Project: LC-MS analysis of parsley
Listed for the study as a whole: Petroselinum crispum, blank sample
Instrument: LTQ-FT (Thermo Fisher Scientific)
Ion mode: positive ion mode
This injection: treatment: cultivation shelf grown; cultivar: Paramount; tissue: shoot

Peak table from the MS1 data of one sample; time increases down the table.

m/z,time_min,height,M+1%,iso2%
960.959,56.38,6.1e4,-,-
1397.858,56.38,5.5e4,-,-
840.143,56.38,5.5e4,-,-
1201.290,56.38,5.3e4,59,-
520.339,56.38,5.2e4,-,-
807.166,56.38,5.2e4,41,-
359.076,56.38,5.1e4,-,-
745.539,56.38,4.8e4,-,-
517.345,56.38,4.4e4,-,-
705.183,56.38,4.2e4,-,-
502.636,56.41,1.4e5,-,-
953.190,56.41,1.3e5,48,-
377.087,56.41,1.1e5,-,-
1382.206,56.41,9.4e4,-,-
576.156,56.41,9.1e4,-,-
481.779,56.41,7.0e4,-,-
368.604,56.41,7.0e4,-,-
483.723,56.41,6.8e4,-,-
845.078,56.41,6.5e4,-,-
520.716,56.41,6.4e4,-,-
479.850,56.41,6.3e4,-,-
460.754,56.41,6.2e4,-,-
629.199,56.41,5.2e4,-,-
830.216,56.41,4.9e4,-,-
582.130,56.41,3.6e4,-,-
560.322,56.45,1.2e5,-,-
481.134,56.45,9.5e4,-,-
518.090,56.45,7.6e4,-,-
437.127,56.45,7.2e4,-,-
516.231,56.45,5.0e4,-,-
1118.868,56.45,4.6e4,-,-
450.224,56.45,4.4e4,-,-
183.086,56.45,4.3e4,-,-
748.643,56.48,1.1e5,-,-
560.134,56.48,1.0e5,-,-
1121.297,56.48,9.6e4,-,-
935.225,56.48,7.7e4,-,-
560.758,56.48,6.5e4,-,-
751.773,56.48,5.9e4,-,-
395.083,56.48,5.9e4,-,-
